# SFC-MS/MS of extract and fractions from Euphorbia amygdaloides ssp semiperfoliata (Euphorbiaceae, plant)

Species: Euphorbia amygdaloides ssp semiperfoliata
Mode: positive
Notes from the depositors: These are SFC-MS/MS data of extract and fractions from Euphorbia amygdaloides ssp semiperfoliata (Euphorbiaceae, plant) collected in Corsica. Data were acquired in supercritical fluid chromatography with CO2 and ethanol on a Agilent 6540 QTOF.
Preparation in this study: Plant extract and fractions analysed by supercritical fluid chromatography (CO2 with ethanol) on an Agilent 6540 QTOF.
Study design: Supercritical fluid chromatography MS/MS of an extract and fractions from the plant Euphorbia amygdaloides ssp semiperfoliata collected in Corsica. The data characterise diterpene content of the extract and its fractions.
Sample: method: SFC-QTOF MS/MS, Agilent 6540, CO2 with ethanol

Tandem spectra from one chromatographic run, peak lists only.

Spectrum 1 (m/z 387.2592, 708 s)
{"ms2": [[46.9865, 8.1], [62.9821, 10.2], [90.9800, 2.1], [91.0130, 6.0], [116.9929, 6.0], [132.0026, 21.7], [148.0353, 100.0], [164.9479, 8.1], [198.9248, 4.8], [204.9197, 5.9], [241.1413, 10.7], [271.1125, 6.3], [284.1934, 6.8], [387.2570, 55.7]]}

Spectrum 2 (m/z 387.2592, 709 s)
{"ms2": [[45.9790, 22.6], [62.9811, 15.7], [91.0136, 7.4], [116.9924, 20.4], [128.9542, 12.0], [132.0034, 13.6], [146.0170, 12.9], [148.0341, 100.0], [160.0343, 8.9], [186.9926, 9.4], [250.9159, 7.5], [260.8488, 6.9], [357.2142, 12.2], [387.2585, 46.2]]}

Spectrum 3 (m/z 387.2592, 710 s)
{"ms2": [[46.9870, 5.3], [62.9820, 15.5], [80.0093, 13.5], [91.0125, 6.5], [113.9761, 3.8], [116.9913, 11.4], [148.0344, 100.0], [164.9501, 3.7], [190.8700, 6.4], [210.9928, 15.3], [271.1118, 10.5], [281.0735, 4.1], [305.2548, 3.9], [387.2595, 57.7]]}

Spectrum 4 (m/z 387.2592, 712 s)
{"ms2": [[62.9817, 24.5], [116.9920, 20.2], [128.9524, 5.4], [132.0026, 33.7], [148.0338, 100.0], [160.0333, 9.7], [170.9983, 10.1], [190.0789, 7.7], [208.9734, 11.6], [210.9654, 12.1], [271.1126, 12.1], [311.2080, 7.0], [357.2108, 12.4], [387.2585, 78.7]]}

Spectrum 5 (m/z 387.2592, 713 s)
{"ms2": [[62.9824, 70.1], [76.9978, 7.6], [91.0120, 7.6], [93.0180, 7.5], [103.0746, 10.3], [116.9906, 9.1], [128.9533, 5.3], [132.0023, 26.0], [146.0190, 5.7], [148.0343, 100.0], [203.0503, 6.2], [284.0515, 6.7], [357.2060, 6.9], [387.2585, 86.9]]}

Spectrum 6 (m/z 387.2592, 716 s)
{"ms2": [[62.9813, 3.2], [80.9480, 3.0], [92.0150, 3.0], [117.9990, 8.9], [132.0021, 10.0], [148.0332, 100.0], [174.8692, 3.0], [175.0206, 2.9], [185.0121, 7.0], [224.9280, 5.6], [242.8556, 9.3], [357.2040, 7.9], [369.2476, 5.0], [387.2585, 65.8]]}

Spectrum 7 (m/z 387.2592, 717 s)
{"ms2": [[45.9784, 6.9], [62.9817, 9.9], [116.9943, 14.4], [128.9540, 4.6], [132.0027, 12.1], [148.0353, 100.0], [183.0954, 8.8], [186.9929, 8.0], [210.9906, 5.1], [231.0398, 9.0], [241.1397, 3.9], [342.1956, 6.5], [357.2133, 7.8], [387.2587, 61.3]]}

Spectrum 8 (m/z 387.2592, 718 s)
{"ms2": [[62.9821, 37.8], [91.0124, 7.2], [116.9931, 10.5], [132.0027, 31.1], [139.0714, 7.4], [142.9114, 9.9], [147.0242, 6.1], [148.0343, 100.0], [216.8813, 6.6], [241.1392, 8.4], [248.1995, 8.1], [284.1931, 8.0], [357.2128, 12.8], [387.2576, 92.9]]}

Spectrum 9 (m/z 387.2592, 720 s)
{"ms2": [[62.9824, 10.4], [69.0713, 3.3], [104.9913, 6.9], [116.9900, 6.6], [132.0018, 13.1], [148.0330, 100.0], [166.0817, 5.4], [186.9941, 7.5], [214.1568, 3.7], [241.1388, 3.0], [244.0874, 3.7], [246.8209, 3.0], [271.1117, 3.7], [387.2547, 51.0]]}

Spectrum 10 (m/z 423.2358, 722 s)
{"ms2": [[59.0480, 18.4], [91.0133, 59.2], [126.0517, 58.4], [133.0225, 22.4], [199.0489, 24.8], [214.9415, 19.1], [240.2325, 100.0], [262.2135, 84.6], [288.0601, 20.8], [288.9571, 36.4], [302.9724, 21.7], [307.2713, 35.8], [321.2893, 71.6], [365.2764, 41.9]]}

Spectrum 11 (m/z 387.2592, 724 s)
{"ms2": [[62.9815, 2.3], [104.9909, 4.9], [116.9918, 10.9], [132.0017, 7.3], [136.0708, 3.4], [148.0338, 100.0], [183.0962, 3.7], [210.9928, 3.2], [212.9011, 3.0], [214.1616, 2.4], [270.9628, 2.2], [341.1730, 2.9], [357.2132, 2.6], [387.2602, 30.5]]}

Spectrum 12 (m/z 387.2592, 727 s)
{"ms2": [[62.9814, 14.3], [89.9688, 11.2], [90.9750, 4.1], [91.0120, 5.6], [116.9905, 7.7], [132.0028, 7.9], [148.0336, 100.0], [206.9572, 4.0], [208.9763, 3.0], [229.1547, 4.5], [230.0742, 2.9], [271.1134, 7.5], [345.1892, 4.1], [387.2589, 46.2]]}

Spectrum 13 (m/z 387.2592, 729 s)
{"ms2": [[45.9788, 8.9], [46.9864, 3.0], [58.0656, 3.8], [62.9823, 22.4], [89.9672, 4.2], [116.9902, 9.8], [132.0019, 13.0], [148.0344, 100.0], [203.2337, 3.0], [210.0971, 3.1], [284.8645, 3.3], [342.2005, 3.6], [357.2069, 5.1], [387.2597, 46.5]]}

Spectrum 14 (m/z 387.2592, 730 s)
{"ms2": [[62.9825, 24.2], [76.9980, 3.8], [90.9761, 5.1], [91.0112, 4.1], [103.0943, 3.3], [122.0923, 4.6], [128.9530, 7.5], [132.0020, 17.3], [146.0187, 8.7], [148.0343, 100.0], [208.9774, 4.4], [231.0406, 4.7], [305.2551, 11.6], [387.2570, 56.3]]}

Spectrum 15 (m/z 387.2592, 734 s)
{"ms2": [[62.9825, 11.1], [132.0025, 47.2], [139.0720, 7.7], [148.0332, 100.0], [186.9917, 11.2], [196.8848, 6.6], [208.9736, 6.2], [212.9715, 6.5], [241.1377, 6.8], [248.1963, 13.7], [271.1123, 6.4], [276.2271, 10.7], [357.2078, 9.0], [387.2565, 80.6]]}

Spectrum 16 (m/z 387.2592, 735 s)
{"ms2": [[62.9840, 5.5], [91.0108, 6.3], [116.9928, 8.7], [132.0024, 7.6], [146.0137, 5.5], [148.0347, 100.0], [166.0834, 8.9], [207.0219, 8.4], [241.1390, 5.3], [271.1128, 8.6], [281.1284, 13.2], [341.2501, 7.1], [357.2112, 8.8], [387.2589, 51.7]]}

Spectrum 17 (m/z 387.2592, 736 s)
{"ms2": [[62.9818, 21.0], [89.9689, 9.8], [90.9768, 17.3], [91.0124, 12.9], [116.9888, 8.9], [132.0034, 63.9], [148.0346, 100.0], [207.0271, 6.0], [214.1566, 7.5], [241.1400, 9.6], [270.1790, 5.6], [305.2515, 9.6], [326.1898, 7.4], [387.2593, 39.9]]}

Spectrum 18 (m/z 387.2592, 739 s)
{"ms2": [[45.9772, 6.0], [62.9818, 26.2], [102.9436, 7.5], [116.9908, 10.2], [132.0005, 17.6], [148.0337, 100.0], [155.0296, 5.2], [166.0798, 13.4], [172.1084, 8.3], [214.1533, 5.3], [250.8029, 5.0], [297.0078, 6.5], [342.1935, 4.6], [387.2581, 72.7]]}

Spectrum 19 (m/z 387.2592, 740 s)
{"ms2": [[62.9818, 10.3], [76.9979, 10.5], [103.9850, 6.9], [116.9932, 4.2], [132.0030, 21.5], [146.0154, 8.1], [148.0349, 100.0], [186.9935, 13.4], [190.8673, 11.1], [199.1344, 4.2], [208.9728, 7.6], [342.2020, 4.5], [357.2122, 5.4], [387.2578, 59.8]]}

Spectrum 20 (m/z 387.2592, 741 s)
{"ms2": [[62.9817, 18.5], [90.9761, 3.7], [91.0113, 4.3], [98.9840, 3.4], [104.9902, 4.3], [109.0249, 3.3], [116.9907, 7.4], [128.9539, 7.2], [132.0023, 16.8], [148.0340, 100.0], [205.0901, 5.3], [272.9721, 7.5], [357.2110, 4.5], [387.2574, 47.1]]}

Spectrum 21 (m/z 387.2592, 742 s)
{"ms2": [[45.9800, 4.2], [62.9824, 19.8], [89.9691, 5.4], [91.0142, 13.3], [116.9935, 4.0], [132.0026, 14.7], [148.0345, 100.0], [156.9825, 4.9], [199.0932, 4.0], [230.0772, 3.3], [241.1390, 7.9], [271.1117, 11.0], [357.2128, 11.1], [387.2574, 61.2]]}

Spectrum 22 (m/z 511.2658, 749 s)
{"ms2": [[69.0337, 27.4], [69.0704, 28.1], [91.0139, 25.9], [105.0333, 36.1], [121.0642, 29.6], [131.0856, 23.0], [135.0812, 19.8], [171.1164, 27.4], [199.0294, 18.7], [225.1236, 18.8], [295.1678, 19.0], [335.1605, 55.9], [386.2477, 18.8], [423.2120, 100.0]]}

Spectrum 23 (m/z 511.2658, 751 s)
{"ms2": [[62.9829, 59.6], [69.0697, 39.1], [71.0501, 28.1], [81.0342, 38.9], [105.0336, 100.0], [119.0857, 37.7], [133.0647, 52.4], [173.1322, 48.5], [199.0287, 42.4], [199.1101, 26.0], [207.1175, 25.0], [313.1783, 24.0], [335.1586, 69.5], [423.2142, 78.8]]}

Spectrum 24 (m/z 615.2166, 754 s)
{"ms2": [[104.9927, 10.1], [128.9496, 2.9], [145.9924, 2.3], [411.1767, 14.2], [449.2728, 2.7], [471.1920, 5.5], [533.2141, 100.0], [533.8401, 2.1], [534.2110, 2.9], [534.2422, 2.4]]}

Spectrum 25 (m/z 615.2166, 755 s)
{"ms2": [[73.0288, 3.6], [104.9922, 10.8], [145.9887, 4.0], [148.0324, 10.0], [274.0782, 3.8], [281.1470, 5.2], [291.1163, 2.4], [355.1793, 3.7], [411.1789, 20.3], [471.2018, 6.8], [483.9453, 3.8], [503.3559, 2.8], [533.2138, 100.0], [533.7103, 4.5]]}

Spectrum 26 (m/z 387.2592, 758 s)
{"ms2": [[45.9789, 6.6], [62.9823, 17.7], [89.9687, 12.7], [91.0127, 7.5], [116.9903, 14.5], [128.9522, 6.1], [132.0020, 5.8], [140.9533, 6.5], [148.0338, 100.0], [166.0830, 8.2], [190.8666, 7.1], [208.9762, 12.8], [271.1114, 6.5], [387.2556, 84.1]]}

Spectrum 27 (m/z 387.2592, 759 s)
{"ms2": [[62.9816, 31.8], [89.9689, 3.1], [116.9919, 14.7], [132.0029, 16.2], [148.0343, 100.0], [157.0825, 4.2], [208.9363, 3.5], [214.1574, 9.2], [231.0228, 5.1], [241.1350, 4.4], [271.1124, 6.2], [307.9718, 3.9], [344.2153, 3.7], [387.2581, 40.7]]}

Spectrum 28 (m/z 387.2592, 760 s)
{"ms2": [[45.9788, 8.7], [62.9820, 19.9], [96.0131, 4.4], [116.9905, 6.5], [117.9999, 4.3], [132.0025, 27.1], [148.0342, 100.0], [158.9301, 4.0], [180.9836, 5.3], [210.9847, 5.3], [241.1385, 3.5], [248.1947, 6.2], [357.2116, 7.2], [387.2576, 43.4]]}

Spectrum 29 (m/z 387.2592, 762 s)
{"ms2": [[62.9820, 9.5], [90.9761, 3.5], [91.0132, 3.7], [116.9909, 9.4], [132.0036, 16.8], [146.0199, 6.4], [148.0341, 100.0], [214.9526, 4.7], [220.8782, 3.5], [271.1165, 4.1], [305.2555, 5.4], [342.2029, 3.5], [357.2088, 8.0], [387.2583, 55.6]]}

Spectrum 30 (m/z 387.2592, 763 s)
{"ms2": [[45.9797, 4.1], [62.9824, 18.4], [91.0123, 8.4], [116.9935, 6.8], [128.9536, 4.7], [132.0033, 17.6], [146.0180, 6.0], [148.0345, 100.0], [160.0340, 3.5], [166.0835, 3.1], [171.1033, 5.6], [208.9748, 5.0], [357.2115, 5.2], [387.2585, 49.3]]}

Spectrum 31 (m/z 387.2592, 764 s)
{"ms2": [[45.9790, 8.6], [62.9823, 18.2], [76.9976, 7.4], [128.9500, 6.9], [132.0023, 8.6], [148.0339, 100.0], [166.0827, 6.2], [208.9781, 7.0], [241.1394, 12.9], [271.1114, 5.5], [287.2296, 6.5], [357.1844, 5.7], [357.2116, 5.7], [387.2585, 64.6]]}

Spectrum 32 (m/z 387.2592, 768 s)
{"ms2": [[62.9820, 18.1], [76.0762, 3.2], [90.9739, 9.4], [91.0132, 4.9], [103.9850, 8.1], [116.9927, 14.0], [126.9187, 4.5], [132.0025, 12.6], [146.0168, 3.4], [148.0340, 100.0], [214.1568, 3.5], [241.1387, 3.3], [357.2096, 9.7], [387.2581, 67.5]]}

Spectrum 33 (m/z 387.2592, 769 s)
{"ms2": [[62.9821, 9.5], [89.9687, 10.3], [91.0125, 4.2], [116.9905, 5.4], [132.0037, 6.7], [148.0344, 100.0], [179.0128, 6.3], [200.8835, 6.8], [205.0902, 8.2], [271.1153, 5.5], [316.1890, 6.8], [342.1964, 5.2], [357.2132, 5.2], [387.2581, 53.5]]}

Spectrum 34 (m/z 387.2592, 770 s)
{"ms2": [[62.9835, 16.2], [116.9926, 9.3], [119.0431, 7.4], [132.0020, 25.9], [148.0341, 100.0], [166.0835, 7.3], [174.0500, 5.4], [214.1571, 8.2], [216.0572, 9.3], [241.1428, 6.2], [271.1140, 17.7], [357.2117, 8.6], [369.2450, 5.5], [387.2582, 88.4]]}

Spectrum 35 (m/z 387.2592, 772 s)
{"ms2": [[62.9823, 7.3], [116.9900, 5.4], [128.9521, 5.4], [132.0029, 18.3], [147.0261, 3.6], [148.0337, 100.0], [149.0265, 4.5], [186.9958, 5.8], [208.9740, 3.5], [214.1578, 4.0], [241.1390, 4.0], [271.1112, 3.8], [357.2096, 4.4], [387.2582, 61.9]]}

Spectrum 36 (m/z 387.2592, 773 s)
{"ms2": [[45.9796, 6.5], [62.9805, 5.5], [76.9974, 9.1], [116.9935, 10.9], [132.0029, 20.4], [148.0344, 100.0], [181.0210, 7.0], [214.1581, 13.6], [241.1404, 21.7], [271.1173, 13.0], [345.1820, 5.7], [357.2130, 7.4], [369.2460, 4.8], [387.2587, 70.1]]}

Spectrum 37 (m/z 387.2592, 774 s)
{"ms2": [[62.9816, 17.3], [116.9910, 11.9], [128.9540, 8.5], [132.0025, 41.4], [148.0341, 100.0], [155.0299, 12.7], [197.1101, 5.3], [205.0886, 6.7], [206.9595, 10.4], [214.1607, 11.2], [227.1202, 10.0], [241.1378, 5.5], [357.2118, 19.8], [387.2577, 75.0]]}

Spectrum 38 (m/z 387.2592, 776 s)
{"ms2": [[45.9787, 4.1], [46.9878, 10.7], [58.0636, 3.3], [62.9824, 3.3], [102.9453, 3.9], [132.0012, 19.2], [136.9202, 7.3], [148.0336, 100.0], [155.1432, 5.8], [166.0870, 7.3], [219.0987, 6.9], [284.1936, 6.5], [357.2152, 10.5], [387.2575, 69.5]]}

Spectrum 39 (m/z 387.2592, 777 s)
{"ms2": [[62.9814, 27.3], [89.9670, 7.1], [90.9762, 6.2], [116.9927, 16.5], [122.0576, 6.2], [132.0026, 17.5], [135.1127, 7.6], [148.0342, 100.0], [166.0808, 6.6], [210.9904, 5.7], [214.1593, 11.1], [271.1123, 6.9], [357.2110, 5.8], [387.2567, 87.8]]}

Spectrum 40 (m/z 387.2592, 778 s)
{"ms2": [[62.9819, 6.1], [90.9759, 8.0], [91.0127, 4.7], [116.9924, 11.8], [128.9532, 6.7], [132.0018, 9.7], [148.0345, 100.0], [164.9508, 4.9], [192.8151, 7.6], [227.0518, 5.6], [242.8947, 4.4], [246.9138, 6.4], [357.2104, 9.3], [387.2596, 60.5]]}

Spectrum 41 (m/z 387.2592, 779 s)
{"ms2": [[46.0661, 4.2], [57.0340, 8.3], [62.9818, 26.7], [80.9475, 4.9], [91.0132, 4.1], [104.9914, 4.7], [116.9924, 7.9], [128.9530, 3.1], [132.0029, 23.7], [148.0331, 100.0], [186.9928, 4.1], [329.2534, 3.9], [342.2013, 4.5], [387.2579, 41.1]]}

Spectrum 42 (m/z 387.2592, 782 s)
{"ms2": [[45.9786, 8.6], [46.9873, 11.7], [62.9820, 25.6], [67.0161, 10.8], [89.9678, 8.4], [90.9756, 6.8], [91.0128, 12.9], [116.9918, 20.0], [117.9976, 5.6], [132.0013, 27.6], [148.0339, 96.9], [171.0495, 5.1], [357.2084, 8.6], [387.2603, 100.0]]}

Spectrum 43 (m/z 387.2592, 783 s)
{"ms2": [[46.9870, 5.2], [62.9832, 9.9], [78.0005, 3.7], [89.9677, 12.8], [90.9768, 6.2], [116.9919, 9.3], [132.0023, 5.9], [148.0341, 100.0], [205.0911, 5.4], [241.1387, 9.3], [271.1115, 4.1], [342.2022, 4.8], [357.2076, 7.9], [387.2570, 58.1]]}

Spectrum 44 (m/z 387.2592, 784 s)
{"ms2": [[61.0025, 3.8], [62.9827, 14.5], [76.9971, 7.6], [116.9925, 8.5], [132.0026, 25.6], [148.0341, 100.0], [166.0825, 4.4], [210.9914, 4.7], [248.1935, 2.4], [271.1175, 5.7], [284.1978, 3.1], [342.1999, 2.4], [357.2111, 6.7], [387.2589, 57.4]]}

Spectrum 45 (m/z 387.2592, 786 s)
{"ms2": [[46.9869, 9.4], [62.9819, 20.2], [103.9830, 2.9], [116.9924, 4.6], [132.0038, 23.9], [148.0343, 100.0], [166.0831, 10.1], [174.0499, 2.9], [205.0889, 5.5], [210.9906, 5.3], [231.0355, 5.2], [241.1376, 4.1], [357.2066, 6.7], [387.2590, 55.6]]}

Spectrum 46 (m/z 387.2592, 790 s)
{"ms2": [[45.9785, 5.0], [52.9991, 3.2], [62.9817, 12.1], [89.9684, 6.0], [116.9907, 9.5], [132.0031, 17.3], [147.0237, 3.8], [148.0340, 100.0], [166.0825, 5.0], [205.0863, 3.2], [271.1164, 4.1], [276.2289, 3.5], [357.2087, 3.9], [387.2568, 51.7]]}

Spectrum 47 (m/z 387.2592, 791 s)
{"ms2": [[45.9786, 5.2], [62.9822, 20.7], [80.0102, 5.8], [116.9901, 5.3], [128.9531, 6.0], [132.0052, 6.4], [146.0188, 4.3], [148.0345, 100.0], [170.9980, 4.4], [250.1283, 11.5], [266.7946, 5.2], [284.1934, 5.7], [329.2538, 9.9], [387.2607, 37.8]]}

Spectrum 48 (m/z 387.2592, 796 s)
{"ms2": [[62.9826, 20.9], [89.9676, 15.5], [90.9761, 8.9], [128.9526, 8.5], [132.0029, 22.0], [146.0172, 4.3], [148.0345, 100.0], [152.9786, 6.1], [192.1357, 4.3], [214.1589, 7.4], [305.2498, 6.1], [322.7778, 4.3], [329.2511, 4.7], [387.2587, 84.3]]}

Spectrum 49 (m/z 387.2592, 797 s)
{"ms2": [[45.9781, 4.8], [62.9820, 8.4], [88.0136, 4.1], [91.0125, 5.3], [102.0039, 4.6], [116.9916, 19.6], [118.0008, 3.2], [132.0034, 11.8], [146.0189, 9.2], [148.0347, 100.0], [166.0839, 14.4], [241.1424, 4.0], [357.2214, 6.9], [387.2585, 46.7]]}

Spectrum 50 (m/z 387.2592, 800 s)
{"ms2": [[45.9786, 7.5], [62.9817, 18.8], [89.9679, 6.1], [90.9770, 10.0], [116.9913, 12.8], [132.0029, 23.5], [148.0340, 100.0], [160.0323, 6.4], [188.0624, 5.2], [208.8713, 6.0], [214.1594, 4.7], [305.2552, 5.6], [357.2099, 11.2], [387.2601, 87.1]]}

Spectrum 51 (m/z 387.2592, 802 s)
{"ms2": [[62.9817, 8.9], [89.9682, 3.4], [116.9917, 12.2], [122.0558, 4.3], [132.0035, 22.1], [148.0342, 100.0], [164.9790, 2.2], [203.0519, 2.7], [214.1570, 3.2], [241.1433, 2.3], [271.1129, 8.6], [275.1488, 4.7], [342.1942, 2.6], [387.2580, 44.0]]}

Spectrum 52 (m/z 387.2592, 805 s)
{"ms2": [[62.9822, 26.9], [90.9777, 2.9], [91.0133, 5.1], [116.9911, 10.0], [132.0021, 21.1], [146.0185, 6.5], [148.0344, 100.0], [208.9758, 6.6], [239.0897, 2.9], [241.1503, 3.9], [271.1151, 5.5], [329.2504, 3.2], [357.2141, 8.5], [387.2575, 55.8]]}

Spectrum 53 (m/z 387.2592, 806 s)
{"ms2": [[62.9822, 13.7], [76.9967, 5.6], [79.0013, 5.0], [85.0643, 3.9], [91.0124, 6.8], [116.9922, 11.5], [128.9511, 6.0], [132.0029, 23.3], [146.0178, 4.3], [148.0345, 100.0], [166.0825, 3.3], [284.1919, 5.2], [357.2115, 6.1], [387.2596, 44.3]]}

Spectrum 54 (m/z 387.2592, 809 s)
{"ms2": [[62.9821, 12.2], [89.9697, 6.5], [91.0126, 4.7], [109.0511, 2.9], [132.0028, 16.8], [146.0188, 4.3], [147.0270, 3.2], [148.0346, 100.0], [160.0356, 3.8], [172.1101, 3.5], [210.9935, 4.5], [214.1566, 3.9], [357.2117, 6.8], [387.2581, 40.1]]}

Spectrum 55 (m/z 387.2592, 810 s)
{"ms2": [[45.9787, 8.9], [62.9815, 9.4], [76.9975, 4.4], [89.9697, 10.0], [90.9767, 7.4], [91.0116, 8.2], [132.0031, 18.8], [148.0345, 100.0], [160.0341, 4.4], [186.9939, 5.0], [241.1413, 3.7], [271.1134, 3.9], [357.2114, 7.8], [387.2602, 59.7]]}

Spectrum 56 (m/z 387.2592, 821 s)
{"ms2": [[45.9790, 4.2], [62.9821, 13.8], [116.9908, 15.6], [132.0051, 10.9], [146.0185, 5.0], [147.0251, 3.5], [148.0342, 100.0], [164.1017, 3.6], [174.0480, 3.8], [214.1576, 3.6], [241.1357, 3.9], [255.0172, 3.9], [342.2000, 4.2], [387.2588, 58.0]]}

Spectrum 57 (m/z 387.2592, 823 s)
{"ms2": [[62.9825, 22.1], [80.9490, 4.3], [90.9798, 2.1], [94.0640, 7.1], [132.0047, 12.1], [146.0219, 5.6], [148.0348, 100.0], [174.0493, 4.1], [188.0642, 3.5], [284.1949, 2.3], [300.1682, 2.8], [357.2076, 4.7], [369.2436, 2.2], [387.2584, 32.8]]}

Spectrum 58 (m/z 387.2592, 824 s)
{"ms2": [[62.9816, 29.5], [116.9912, 6.4], [132.0015, 11.8], [145.1046, 3.3], [148.0337, 100.0], [271.1127, 2.0], [284.1917, 2.8], [341.2529, 2.4], [357.2099, 5.9], [387.2592, 52.9]]}

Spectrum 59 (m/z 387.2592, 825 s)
{"ms2": [[45.9788, 3.5], [46.9871, 4.0], [62.9828, 10.7], [76.9974, 9.7], [90.9756, 4.1], [116.9929, 3.5], [132.0024, 18.0], [148.0347, 100.0], [190.8678, 3.8], [214.1580, 6.5], [271.1168, 3.7], [342.1996, 7.7], [357.2119, 10.0], [387.2607, 53.5]]}

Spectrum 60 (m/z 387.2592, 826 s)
{"ms2": [[46.9866, 2.2], [62.9826, 9.6], [80.9495, 2.7], [89.9700, 2.8], [116.9912, 12.1], [122.0565, 2.7], [132.0036, 18.6], [148.0348, 100.0], [329.2526, 2.4], [342.2006, 4.7], [357.2106, 3.0], [387.2579, 56.1]]}

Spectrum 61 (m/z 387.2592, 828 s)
{"ms2": [[45.9791, 3.7], [62.9821, 7.2], [90.9762, 4.6], [116.9917, 5.9], [132.0024, 15.1], [147.0276, 3.7], [148.0341, 100.0], [156.9841, 3.7], [166.0828, 4.0], [187.0811, 2.6], [205.0898, 6.1], [342.1970, 5.5], [345.1815, 3.5], [387.2596, 39.1]]}

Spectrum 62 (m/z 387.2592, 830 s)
{"ms2": [[45.9794, 3.4], [62.9820, 28.4], [89.9686, 5.1], [91.0122, 9.2], [116.9943, 5.8], [132.0037, 15.1], [148.0346, 100.0], [178.0570, 4.5], [205.0906, 4.6], [212.1978, 4.0], [214.1576, 5.2], [319.2681, 3.0], [357.2108, 6.7], [387.2570, 27.6]]}

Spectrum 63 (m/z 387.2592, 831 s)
{"ms2": [[62.9814, 11.0], [89.9674, 4.7], [91.0135, 8.4], [116.9908, 10.1], [132.0021, 8.7], [146.0178, 4.2], [147.0244, 4.7], [148.0345, 100.0], [187.0791, 2.6], [205.0893, 2.4], [227.1215, 2.2], [278.9559, 2.3], [357.2112, 6.4], [387.2592, 47.1]]}

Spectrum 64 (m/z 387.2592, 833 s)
{"ms2": [[46.9868, 3.6], [62.9816, 14.8], [89.9700, 6.7], [91.0128, 3.0], [116.9901, 3.1], [132.0022, 9.6], [146.0183, 3.6], [148.0342, 100.0], [166.0823, 2.1], [342.1993, 4.0], [387.2588, 58.5]]}

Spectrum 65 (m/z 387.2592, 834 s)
{"ms2": [[62.9822, 19.7], [89.9686, 5.5], [116.9920, 5.5], [122.0582, 4.0], [123.0656, 2.3], [128.9524, 2.9], [132.0024, 13.9], [146.0184, 6.4], [148.0340, 100.0], [166.0835, 5.6], [174.0495, 2.2], [271.1122, 2.8], [357.2114, 3.2], [387.2581, 61.8]]}

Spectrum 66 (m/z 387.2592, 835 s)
{"ms2": [[45.0348, 4.7], [62.9819, 17.2], [80.0129, 3.9], [116.9907, 11.5], [132.0016, 19.5], [145.0197, 5.7], [148.0340, 100.0], [174.8697, 4.5], [205.0934, 6.4], [208.9753, 5.0], [286.2068, 4.0], [342.2004, 4.9], [357.2122, 5.3], [387.2587, 69.1]]}

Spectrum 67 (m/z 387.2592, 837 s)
{"ms2": [[62.9822, 12.6], [104.9906, 2.5], [116.9913, 3.0], [117.9974, 3.2], [128.9507, 2.5], [132.0031, 26.3], [148.0342, 100.0], [191.1040, 2.6], [205.0918, 3.1], [206.9906, 2.9], [271.1112, 3.0], [341.2557, 3.4], [357.2071, 4.2], [387.2580, 49.0]]}

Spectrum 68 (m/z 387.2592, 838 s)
{"ms2": [[59.0493, 3.1], [62.9805, 9.0], [89.9674, 3.1], [116.9903, 5.4], [128.9535, 5.5], [132.0035, 38.0], [146.0275, 2.3], [148.0342, 100.0], [166.0828, 2.4], [194.9594, 2.4], [305.2520, 2.8], [342.2000, 8.7], [357.2114, 2.3], [387.2586, 74.0]]}

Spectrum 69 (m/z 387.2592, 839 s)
{"ms2": [[62.9818, 7.7], [90.9758, 3.8], [116.9922, 8.3], [132.0029, 22.7], [148.0342, 100.0], [160.0306, 3.6], [166.0829, 5.3], [240.8693, 2.5], [342.2029, 2.6], [387.2574, 44.6]]}

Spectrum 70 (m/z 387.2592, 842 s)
{"ms2": [[62.9817, 23.3], [79.0192, 5.7], [85.0647, 2.9], [89.9659, 2.4], [116.9932, 4.9], [117.9969, 2.7], [131.0058, 4.6], [132.0017, 14.5], [148.0339, 100.0], [179.8940, 2.3], [329.2556, 2.4], [342.1990, 2.4], [357.2054, 5.8], [387.2581, 33.2]]}

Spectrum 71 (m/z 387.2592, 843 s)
{"ms2": [[62.9817, 4.8], [91.0124, 2.2], [116.9921, 5.6], [128.9519, 2.5], [132.0032, 14.1], [148.0346, 100.0], [194.9251, 2.1], [216.0573, 2.5], [271.1118, 5.9], [272.8875, 3.2], [278.9676, 2.2], [342.1997, 2.2], [357.2122, 4.1], [387.2603, 65.6]]}

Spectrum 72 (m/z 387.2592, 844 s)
{"ms2": [[62.9819, 4.1], [89.9671, 2.2], [90.9755, 3.6], [116.9919, 14.3], [131.0062, 3.4], [132.0014, 7.2], [139.0722, 4.0], [146.0184, 4.1], [148.0342, 100.0], [172.0687, 2.2], [241.1402, 2.2], [357.2129, 3.3], [387.2590, 64.7]]}

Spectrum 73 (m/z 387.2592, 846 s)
{"ms2": [[62.9822, 14.6], [91.0143, 4.6], [116.9925, 9.8], [132.0040, 16.5], [136.0733, 2.5], [148.0344, 100.0], [201.0129, 3.9], [214.1583, 4.4], [342.1982, 3.9], [357.2085, 3.0], [387.2592, 55.6]]}

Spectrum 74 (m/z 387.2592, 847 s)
{"ms2": [[62.9815, 19.4], [74.0971, 2.4], [89.9696, 3.2], [116.9933, 8.4], [124.0349, 3.0], [132.0044, 18.5], [146.0299, 2.8], [148.0346, 100.0], [214.1566, 2.9], [244.0904, 3.0], [271.1137, 4.3], [305.2522, 4.2], [357.2133, 9.2], [387.2599, 54.1]]}

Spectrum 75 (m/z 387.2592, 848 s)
{"ms2": [[57.0686, 2.6], [59.0473, 4.1], [62.9824, 15.0], [91.0128, 3.7], [116.9916, 3.9], [128.9521, 3.1], [132.0033, 24.5], [146.0177, 2.2], [148.0344, 100.0], [188.0666, 2.1], [241.1436, 2.9], [271.1120, 3.3], [357.2109, 3.7], [387.2596, 40.6]]}

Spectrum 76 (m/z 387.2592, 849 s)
{"ms2": [[62.9820, 12.0], [89.9672, 8.8], [116.9915, 6.6], [132.0028, 13.2], [146.0174, 9.9], [148.0345, 100.0], [160.0316, 4.5], [166.0833, 3.3], [208.9726, 2.9], [214.1575, 3.8], [271.1167, 4.1], [342.2017, 4.3], [357.2115, 11.5], [387.2575, 55.2]]}

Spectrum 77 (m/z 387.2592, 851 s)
{"ms2": [[45.9787, 7.4], [62.9807, 10.8], [89.9684, 5.9], [91.0129, 6.8], [116.9915, 6.0], [117.0130, 4.0], [132.0037, 17.2], [147.0255, 6.2], [148.0339, 100.0], [271.1131, 3.9], [284.1935, 5.6], [357.2107, 4.1], [369.2477, 4.8], [387.2584, 47.9]]}

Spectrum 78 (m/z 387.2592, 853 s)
{"ms2": [[46.9872, 3.8], [62.9827, 8.3], [104.9928, 5.5], [116.9916, 3.7], [132.0033, 28.2], [139.0704, 2.4], [148.0340, 100.0], [166.0835, 3.8], [199.1334, 2.4], [266.8719, 3.5], [271.1170, 2.5], [342.2007, 2.4], [357.2105, 6.7], [387.2587, 52.8]]}

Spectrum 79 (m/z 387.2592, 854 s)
{"ms2": [[46.9877, 2.6], [62.9822, 13.5], [89.9691, 4.6], [90.9764, 5.3], [103.9852, 2.2], [116.9928, 4.1], [118.0014, 3.3], [132.0040, 18.6], [148.0344, 100.0], [241.1408, 2.4], [271.1131, 2.9], [342.2025, 6.8], [357.2152, 7.6], [387.2590, 51.0]]}

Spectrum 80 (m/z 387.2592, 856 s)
{"ms2": [[62.9821, 18.9], [90.9784, 2.9], [116.9906, 8.2], [132.0035, 18.4], [146.0184, 3.1], [148.0342, 100.0], [160.0363, 2.9], [271.1115, 3.5], [284.1938, 3.7], [314.2010, 2.9], [342.1975, 7.0], [357.2110, 7.6], [369.2461, 3.1], [387.2580, 55.3]]}

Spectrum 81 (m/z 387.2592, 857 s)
{"ms2": [[62.9825, 5.1], [90.9750, 4.0], [116.0514, 2.7], [116.9925, 10.1], [132.0017, 15.2], [136.0727, 5.3], [146.0211, 4.8], [148.0341, 100.0], [174.0507, 3.2], [342.2016, 2.6], [344.2122, 3.0], [357.2108, 11.1], [369.2506, 2.4], [387.2577, 48.5]]}

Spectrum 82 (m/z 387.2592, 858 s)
{"ms2": [[45.9791, 6.7], [62.9816, 25.2], [89.9688, 8.0], [103.9843, 3.4], [116.9910, 8.2], [118.0018, 4.5], [132.0039, 23.0], [142.9723, 3.5], [148.0341, 100.0], [167.0945, 3.7], [174.0482, 5.9], [342.1976, 3.6], [357.2092, 11.7], [387.2585, 52.0]]}

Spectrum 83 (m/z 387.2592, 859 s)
{"ms2": [[45.9797, 5.0], [62.9821, 15.5], [76.9973, 4.0], [89.9695, 5.0], [116.9920, 14.3], [132.0025, 26.5], [146.0150, 5.9], [148.0342, 100.0], [205.0937, 4.0], [208.2010, 2.8], [230.9001, 5.2], [248.1990, 3.1], [357.2117, 7.6], [387.2584, 62.4]]}

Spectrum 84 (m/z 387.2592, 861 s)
{"ms2": [[62.9822, 16.0], [89.9682, 3.9], [91.0136, 5.1], [116.9949, 10.4], [132.0028, 10.2], [146.0174, 4.4], [148.0347, 100.0], [205.0930, 4.1], [230.0783, 3.3], [245.0571, 3.3], [271.1124, 4.1], [319.2693, 3.2], [357.2084, 3.6], [387.2592, 72.5]]}

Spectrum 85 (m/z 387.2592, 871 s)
{"ms2": [[45.9787, 7.6], [62.9822, 26.4], [88.0108, 3.6], [116.9912, 11.8], [132.0031, 14.3], [146.0187, 5.8], [148.0347, 100.0], [183.0984, 2.8], [205.0892, 5.5], [216.0590, 4.2], [305.2513, 4.8], [342.2009, 3.1], [357.2100, 5.8], [387.2581, 59.6]]}

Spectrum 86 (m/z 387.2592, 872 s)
{"ms2": [[62.9818, 12.2], [90.9804, 2.3], [116.9928, 3.5], [132.0029, 33.9], [146.0186, 3.4], [146.0297, 3.5], [148.0338, 100.0], [203.0519, 3.8], [208.9737, 2.2], [214.1587, 2.4], [230.0734, 4.4], [271.1143, 5.5], [357.2096, 7.7], [387.2579, 72.0]]}

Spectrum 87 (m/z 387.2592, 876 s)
{"ms2": [[62.9823, 15.1], [89.9683, 3.6], [103.9853, 2.3], [116.9903, 3.4], [132.0020, 15.3], [148.0334, 100.0], [160.0324, 4.2], [166.0847, 6.4], [203.0510, 3.9], [271.1144, 6.1], [284.1990, 2.8], [344.2140, 9.1], [357.2106, 5.3], [387.2578, 45.8]]}

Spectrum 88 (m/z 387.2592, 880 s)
{"ms2": [[45.9791, 4.4], [62.9822, 17.3], [89.9693, 3.9], [90.9760, 2.3], [116.9910, 5.4], [132.0029, 19.7], [148.0337, 100.0], [165.1090, 2.6], [205.0901, 3.6], [231.0704, 2.8], [284.1925, 2.6], [341.2495, 2.4], [357.2121, 6.9], [387.2581, 58.6]]}

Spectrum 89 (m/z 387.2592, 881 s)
{"ms2": [[45.9785, 2.8], [62.9823, 20.1], [76.9973, 3.8], [80.9478, 2.5], [116.9932, 7.0], [132.0025, 21.9], [148.0341, 100.0], [160.0329, 2.6], [205.0934, 2.9], [208.9741, 4.7], [214.1589, 4.9], [357.2113, 10.8], [372.2518, 3.7], [387.2585, 66.2]]}

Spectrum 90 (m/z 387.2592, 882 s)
{"ms2": [[46.9864, 4.3], [62.9821, 7.0], [91.0126, 2.0], [116.9933, 4.8], [121.0222, 2.5], [132.0033, 14.1], [147.0248, 4.2], [148.0341, 100.0], [187.0158, 3.2], [214.1597, 5.0], [342.2047, 2.5], [357.2111, 6.0], [387.2581, 60.4]]}

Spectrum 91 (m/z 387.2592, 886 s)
{"ms2": [[62.9822, 19.6], [116.9919, 2.8], [118.0006, 3.3], [132.0029, 15.6], [148.0343, 100.0], [198.9553, 2.2], [284.1940, 7.3], [357.2111, 7.7], [387.2593, 55.0]]}
